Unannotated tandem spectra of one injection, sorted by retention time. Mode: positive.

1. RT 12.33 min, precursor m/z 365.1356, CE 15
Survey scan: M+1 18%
strong (>30%): 184.888 200.861 203.050 250.807 291.202 365.140

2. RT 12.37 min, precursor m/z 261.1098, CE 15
strong (>30%): 190.113 202.122 221.171 250.118

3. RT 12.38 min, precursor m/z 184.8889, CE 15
strong (>30%): 118.066 151.027 157.084 158.095

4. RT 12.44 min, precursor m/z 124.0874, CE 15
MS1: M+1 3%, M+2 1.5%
strong (>30%): 107.236 121.110 124.085

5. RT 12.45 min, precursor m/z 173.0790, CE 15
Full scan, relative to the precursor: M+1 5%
strong (>30%): 106.067 107.061 109.077 130.063 144.079 145.077 146.072 150.068 157.078 163.169

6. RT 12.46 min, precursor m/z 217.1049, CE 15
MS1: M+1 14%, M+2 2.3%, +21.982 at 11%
strong (>30%): 133.085 143.074 147.042 149.105 159.065 173.104 177.051 178.106 178.111 202.159 203.103 204.079 217.105

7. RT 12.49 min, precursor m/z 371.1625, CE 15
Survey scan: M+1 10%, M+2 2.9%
strong (>30%): 124.897 139.143 159.839 160.063 180.077 190.082 194.883 215.080 229.821 250.972 251.021 274.842 276.231 280.152 285.735 313.861 325.705 355.965 356.328 359.284 363.974 364.938

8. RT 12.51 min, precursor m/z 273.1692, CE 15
strong (>30%): 117.098 150.076 170.087 171.097 176.142 185.097 227.144 233.159 273.173
medium (5-30%): 228.131 242.910 256.109

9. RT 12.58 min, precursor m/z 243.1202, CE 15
strong (>30%): 104.949 111.089 124.087 136.084 155.063 161.096 172.111 203.133 215.126
medium (5-30%): 117.057 121.076 148.086 184.205 192.090

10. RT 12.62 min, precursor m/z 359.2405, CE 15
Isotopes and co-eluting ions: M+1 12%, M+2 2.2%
strong (>30%): 359.240
medium (5-30%): 104.071 107.961 148.171 190.900 206.188 232.746 272.906 283.746 286.109 288.107 290.186 298.236 300.748 303.894 310.674 322.249 324.929 330.970 337.082 339.197 356.865

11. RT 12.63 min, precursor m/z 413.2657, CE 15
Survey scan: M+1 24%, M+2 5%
strong (>30%): 158.111 223.827 256.975 270.907 371.164 373.075 408.930
medium (5-30%): 102.979 132.104 134.918 199.117 258.039 260.051 268.247 323.742 361.276 371.740 372.162 380.259 388.992 397.219 413.263

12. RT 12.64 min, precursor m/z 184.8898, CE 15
strong (>30%): 107.060 128.051 130.066 131.073 138.001 154.068 158.097 171.106

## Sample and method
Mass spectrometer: Waters SYNAPT G2-S
